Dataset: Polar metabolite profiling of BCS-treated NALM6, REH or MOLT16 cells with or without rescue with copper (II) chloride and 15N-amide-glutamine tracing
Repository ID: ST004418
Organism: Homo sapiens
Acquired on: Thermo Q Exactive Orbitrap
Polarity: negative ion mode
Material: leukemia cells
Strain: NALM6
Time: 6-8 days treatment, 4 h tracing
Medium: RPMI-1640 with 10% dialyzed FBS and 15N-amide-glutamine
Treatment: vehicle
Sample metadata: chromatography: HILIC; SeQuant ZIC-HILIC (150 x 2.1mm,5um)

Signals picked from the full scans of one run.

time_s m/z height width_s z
804 111.011 7.4e5 20 -
804 349.042 5.1e5 18 1
804 289.021 1.8e5 17 1
805 135.032 1.1e6 8 -
805 231.016 2.3e5 15 -
805 245.031 2.3e5 15 1
807 159.031 2.0e5 15 -
810 143.000 1.9e5 35 -
810 303.037 1.2e5 20 -
811 205.000 1.2e5 23 -
814 259.010 2.3e5 15 1
816 337.042 6.9e5 30 -
816 187.967 1.4e5 15 -
817 313.005 3.0e5 62 1
819 229.960 3.7e5 20 -
820 215.998 1.3e5 20 -
823 370.956 1.2e5 20 1
824 135.032 1.1e6 14 -
825 117.021 4.2e5 41 -
825 292.979 1.5e5 19 -
827 112.990 1.7e5 119 -
832 319.032 4.3e5 18 1
834 345.058 3.4e5 15 1
834 373.042 2.1e5 16 -
836 110.026 9.0e5 9 1
837 380.001 1.2e5 17 -
837 159.529 1.6e6 14 2
837 216.052 1.3e6 14 1
837 663.116 9.6e5 10 1
837 111.011 8.7e5 49 -
837 685.098 4.5e5 12 1
837 172.063 4.5e5 14 -
837 641.134 4.1e5 8 1
837 146.047 4.0e5 18 -
837 283.265 3.7e5 132 1
837 358.019 2.3e5 15 -
837 196.063 2.2e5 14 -
837 390.982 1.3e5 45 -
838 502.015 2.5e5 12 -
839 135.032 1.0e6 7 -
839 284.042 3.5e5 14 1
839 128.529 2.1e5 14 -
839 707.080 1.8e5 15 -
840 424.037 4.7e5 12 1
840 364.027 6.0e5 17 1
841 273.062 2.6e5 12 1
842 335.063 6.6e5 15 1
842 217.036 2.0e5 18 -
842 435.079 1.7e5 30 1
843 386.009 1.8e5 21 -
843 424.055 2.7e5 20 -
845 308.027 1.3e5 14 -
846 87.009 5.0e5 291 -
846 275.042 2.0e5 15 1
848 153.114 1.7e5 23 -
852 198.956 1.7e5 314 -
868 257.982 5.3e5 3 1
869 347.026 9.7e5 19 1
872 380.048 1.5e5 38 -
874 174.109 3.5e5 23 -
874 178.061 3.4e5 27 -
876 369.199 2.5e5 17 -
876 301.051 1.3e5 30 -
877 147.032 9.0e5 114 -
877 195.088 7.0e5 24 -
877 235.080 2.6e5 27 -
877 156.079 1.4e5 23 -
878 379.207 1.3e5 17 -
878 183.114 1.4e6 24 -
878 131.084 1.3e6 23 1
880 138.095 3.0e5 21 -
880 188.021 2.2e5 80 -
880 205.096 2.0e5 26 -
889 194.907 3.4e5 46 -
893 116.930 3.6e5 40 -
896 254.983 2.8e5 15 1
918 298.914 1.6e5 261 -
921 320.896 1.4e5 234 -
923 214.000 5.0e5 145 -
929 101.025 4.3e5 48 1
929 154.949 4.3e5 269 -
929 384.004 1.4e5 16 1
929 141.021 1.4e5 22 -
930 80.965 4.8e5 51 -
932 306.986 1.6e6 3 1
932 257.982 1.2e6 3 1
932 364.991 4.8e5 3 1
932 152.990 2.7e5 9 -
932 138.987 1.7e5 9 -
932 426.938 1.5e5 6 -
935 257.982 8.7e5 3 1
938 170.011 1.7e5 150 -
940 111.011 4.5e5 17 -
946 89.025 5.1e5 77 -
946 91.022 4.4e5 158 -
947 378.989 1.7e5 20 -
947 213.983 1.1e6 34 1
950 167.977 1.2e5 20 -
952 168.985 1.3e5 23 -
953 432.943 1.9e5 20 1
957 258.922 2.8e5 286 -
963 147.032 6.2e5 173 -
964 111.011 4.5e5 62 -
964 101.025 4.0e5 149 -
967 141.003 1.6e5 20 -
969 335.009 1.2e5 25 1
994 135.032 7.9e5 12 -
994 363.978 3.0e5 19 1
995 257.982 4.1e5 3 1
995 364.992 2.9e5 3 -
1003 232.926 2.0e5 244 -
1007 381.988 1.3e5 17 1
1008 135.032 7.9e5 14 -
1025 135.032 8.0e5 22 -
1025 111.011 3.7e5 16 -
1026 135.947 1.4e5 417 -
1036 406.903 2.2e5 175 -
1045 172.959 1.1e6 269 -
1051 328.926 4.0e5 207 1
1057 257.982 2.8e5 3 1
1061 173.959 1.2e5 264 -
1069 250.949 2.9e5 196 -
1081 314.887 2.2e5 187 -
1084 154.961 1.7e5 229 -
1093 172.972 2.0e5 223 -
1109 254.920 1.9e5 138 -
1110 354.879 1.3e5 113 -
1110 365.993 2.0e5 25 1
1112 180.960 1.9e5 206 -
1113 244.907 2.0e5 67 -
1113 204.914 1.7e5 225 -
1115 376.861 1.5e5 50 -
1115 94.993 4.1e5 182 -
1116 246.931 1.7e5 59 -
1118 310.878 1.6e5 33 -
1118 350.871 1.4e5 17 -
1118 416.842 1.3e5 10 -
1122 384.877 1.3e5 7 -
1127 790.073 1.6e5 6 -
1127 878.710 1.5e5 7 -
1129 257.982 4.2e5 3 -
1129 396.961 3.9e5 5 -
1129 162.953 3.5e5 7 -
1129 416.947 2.2e5 3 -
1129 817.399 2.0e5 9 -
1129 122.964 1.8e5 4 -
1129 364.991 1.6e5 5 -
1130 754.417 1.9e5 7 -
1130 162.950 1.3e5 7 -
1131 873.712 1.9e5 12 -
1131 803.404 1.9e5 9 -
1133 162.954 6.7e5 9 -
1133 162.905 4.3e5 7 -
1133 228.839 3.6e5 4 -
1133 188.949 2.5e5 6 -
1133 122.932 1.8e5 12 -
1133 188.870 1.6e5 7 -
1133 294.767 1.6e5 7 -
1133 182.990 1.3e5 7 -
1133 400.653 1.3e5 3 -
1134 334.731 1.4e5 7 -
1134 719.096 2.2e5 9 -
1134 123.005 2.2e5 10 -
1134 356.905 1.8e5 7 -
1136 966.012 6.9e5 4 -
1136 79.865 2.9e5 6 -
1136 127.005 2.8e5 7 -
1136 103.414 2.7e5 9 -
1136 188.957 1.6e5 9 -
1136 73.978 1.5e5 7 -
1136 253.928 1.4e5 4 -
1137 162.954 9.1e5 7 -
1137 246.898 6.8e5 28 -
1137 767.748 3.7e5 9 -
1137 315.903 2.9e5 6 -
1137 334.738 2.5e5 14 -
1137 122.934 2.2e5 6 -
1137 188.873 1.8e5 13 -
1137 417.862 1.8e5 17 -
1137 439.863 1.3e5 6 -
1139 190.945 8.1e5 36 -
1139 124.003 6.9e5 32 -
1139 580.813 5.0e5 25 -
1139 162.908 4.7e5 14 -
1139 866.718 3.8e5 10 -
1139 825.061 3.7e5 22 -
1139 82.087 2.2e5 7 -
1139 498.820 1.8e5 9 -
1139 412.887 1.7e5 25 -
1139 641.777 1.4e5 7 -
1140 82.975 1.8e6 33 -
1140 895.369 1.1e6 30 -
1140 838.056 1.0e6 25 -
1140 79.865 4.4e5 6 -
1140 122.973 3.1e5 17 -
1140 683.775 3.1e5 23 -
1140 116.964 3.0e5 26 -
1140 400.661 2.7e5 13 -
1140 372.894 2.7e5 22 -
1140 860.381 2.6e5 17 -
1140 70.313 2.5e5 10 -
1140 825.394 2.4e5 19 -
1140 667.283 2.4e5 7 -
1140 182.924 2.3e5 16 -
1140 85.752 2.1e5 6 -
1140 403.877 2.0e5 18 -
1140 230.948 1.9e5 4 -
1140 367.907 1.6e5 16 -
1141 228.843 4.1e5 13 -
1141 294.773 2.1e5 14 -
1142 897.705 2.3e6 26 -
1142 376.907 1.8e6 27 1
1142 164.965 1.6e6 33 -
1142 864.718 1.4e6 23 -
1142 228.921 1.1e6 29 -
1142 683.440 1.1e6 20 -
1142 772.245 1.1e6 23 -
1142 295.406 1.0e6 22 -
1142 228.942 1.0e6 15 -
1142 162.967 9.5e5 27 -
1142 825.228 8.9e5 20 -
1142 792.242 7.6e5 26 2
1142 400.841 7.2e5 26 -
1142 560.818 6.4e5 22 -
1142 180.927 6.3e5 32 -
1142 898.206 5.9e5 25 -
1142 185.977 5.2e5 38 -
1142 103.414 3.6e5 6 -
1142 400.904 3.1e5 22 -
1142 271.938 3.0e5 6 -
1142 673.796 2.9e5 18 -
1142 334.924 2.6e5 27 -
1142 383.889 2.2e5 9 -
1142 634.298 2.1e5 8 -
1142 369.386 2.0e5 20 -
1142 481.858 1.9e5 3 -
1142 574.820 1.8e5 13 -
1142 478.858 1.8e5 14 -
1142 354.860 1.7e5 20 -
1142 228.897 1.6e5 9 -
1142 443.869 1.2e5 6 -
1143 402.872 2.1e6 27 -
1143 633.796 6.7e5 22 -
1143 458.828 2.8e5 11 -
1143 402.372 2.1e5 20 -
1143 230.937 2.4e6 31 -
1143 310.935 2.2e6 26 -
1143 526.829 2.1e6 23 1
1143 507.836 1.8e6 23 -
1143 767.414 1.2e6 16 -
1143 826.731 9.3e5 25 -
1143 334.876 7.5e5 29 -
1143 334.913 7.5e5 25 -
1143 580.313 7.3e5 20 -
1143 375.923 5.7e5 26 -
1143 454.352 4.7e5 14 2
1143 246.943 3.8e5 22 -
1143 73.978 3.6e5 6 -
1143 150.964 3.6e5 26 -
1143 661.450 3.4e5 19 -
1143 951.688 2.9e5 9 -
1143 225.969 2.8e5 17 -
1143 388.888 2.7e5 10 -
1143 648.119 2.2e5 20 -
1143 83.726 2.2e5 27 -
1143 120.974 2.2e5 73 -
1143 293.920 1.4e5 12 -
1143 456.835 1.2e5 9 -
1143 434.856 1.2e5 17 -
1144 613.299 1.3e6 22 -
1144 402.884 4.6e5 23 -
1144 719.263 1.3e6 22 2
1144 983.673 1.2e6 23 -
1144 654.789 1.1e6 20 -
1144 547.829 1.1e6 26 1
1144 732.092 1.1e6 17 -
1144 256.927 1.0e6 29 -
1144 156.956 8.2e5 23 -
1144 91.640 8.1e5 23 -
1144 164.979 7.5e5 35 -
1144 134.975 7.4e5 30 -
1144 878.210 5.2e5 26 -
1144 420.865 4.3e5 11 -
1144 860.715 4.0e5 9 -
1144 768.082 3.7e5 12 -
1144 82.973 3.7e5 29 -
1144 335.398 3.6e5 19 -
1144 527.331 3.4e5 21 2
1144 620.814 3.0e5 4 -
1144 70.313 3.0e5 9 -
1144 168.963 2.8e5 39 -
1144 270.962 2.7e5 5 -
1144 99.007 2.5e5 6 -
1146 294.921 7.2e5 28 -
1146 392.855 3.8e5 23 -
1146 387.879 2.8e5 9 -
1146 257.982 2.1e5 7 -
1146 309.951 2.3e6 29 -
1146 789.404 1.7e6 17 -
1146 802.738 1.6e6 26 -
1146 970.683 1.3e6 25 -
1146 873.379 1.2e6 20 -
1146 666.282 1.1e6 23 1
1146 739.260 1.0e6 22 2
1146 190.956 9.0e5 33 -
1146 270.929 8.2e5 19 -
1146 696.771 7.9e5 14 -
1146 362.892 7.7e5 22 -
1146 845.224 6.4e5 23 -
1146 123.972 5.7e5 39 -
1146 237.933 5.3e5 27 -
1146 163.995 4.8e5 30 -
1146 468.856 4.4e5 16 -
1146 315.402 4.3e5 20 -
1146 378.886 3.9e5 16 -
1146 979.343 3.9e5 12 -
1146 951.189 3.9e5 13 -
1146 91.638 3.2e5 25 -
1146 567.831 3.0e5 19 -
1146 123.005 2.9e5 23 -
1146 76.200 2.8e5 16 -
1146 449.862 2.8e5 22 -
1146 189.009 2.7e5 27 -
1146 697.106 2.6e5 12 -
1146 655.291 2.5e5 10 -
1146 254.929 1.8e5 13 -
1146 416.843 1.7e5 4 -
1146 483.874 1.5e5 6 -
1147 296.919 7.3e5 26 -
1147 286.891 5.6e5 26 -
1147 692.783 3.7e5 19 -
1147 401.082 3.5e5 23 -
1147 272.922 2.1e6 12 -
1147 908.707 2.1e6 27 1
1147 484.851 1.6e6 23 -
1147 950.687 1.4e6 20 -
1147 560.317 1.2e6 20 -
1147 294.887 6.1e5 29 -
1147 790.073 4.7e5 7 -
1147 408.883 4.6e5 6 -
1147 966.012 4.1e5 16 -
1147 588.836 3.2e5 19 -
1147 590.816 3.0e5 19 -
1147 100.219 2.8e5 22 -
1147 726.779 2.3e5 10 -
1147 110.026 2.1e5 6 -
1147 310.878 1.8e5 7 -
1147 601.805 1.5e5 14 -
1147 367.859 1.5e5 25 -
1147 505.835 1.4e5 9 -
1148 270.943 2.4e6 29 -
1148 336.901 2.2e6 28 -
1148 614.802 8.6e5 25 -
1148 684.108 3.1e5 6 -
1148 489.854 1.9e5 23 -
1149 163.965 1.9e6 33 -
1149 296.908 1.8e6 29 -
1149 758.754 1.6e6 23 -
1149 277.925 1.5e6 25 -
1149 416.900 1.4e6 26 -
1149 754.083 1.4e6 25 -
1149 686.277 1.3e6 19 1
1149 633.295 1.2e6 21 -
1149 860.047 1.2e6 25 -
1149 666.783 1.1e6 17 -
1149 508.836 1.0e6 22 -
1149 343.897 8.0e5 17 -
1149 772.746 6.6e5 19 -
1149 167.962 6.3e5 36 -
1149 760.753 5.7e5 19 -
1149 352.863 5.6e5 21 -
1149 400.890 5.3e5 25 -
1149 522.864 5.0e5 18 -
1149 122.965 4.0e5 7 -
1149 878.711 4.0e5 19 -
1149 931.193 4.0e5 25 -
1149 100.002 3.6e5 25 -
1149 838.725 3.5e5 12 -
1149 873.715 3.4e5 6 -
1149 440.893 3.2e5 23 -
1149 306.922 2.7e5 38 -
1149 614.301 2.7e5 10 -
1149 248.896 2.6e5 15 -
1149 356.904 2.5e5 19 -
1149 188.957 2.2e5 17 -
1149 865.724 1.9e5 7 -
1149 394.852 1.7e5 23 -
1149 399.884 1.6e5 10 -
1149 628.829 1.5e5 19 -
1150 480.854 1.6e6 23 -
1150 482.872 1.0e6 25 -
1150 269.928 1.0e6 32 -
1150 171.962 1.0e6 33 -
1150 165.975 7.0e5 20 -
1150 845.724 5.9e5 10 -
1150 188.932 4.9e5 13 -
1150 898.707 4.2e5 14 -
1150 803.404 3.1e5 6 -
1150 73.978 3.0e5 9 -
1150 384.876 2.8e5 7 -
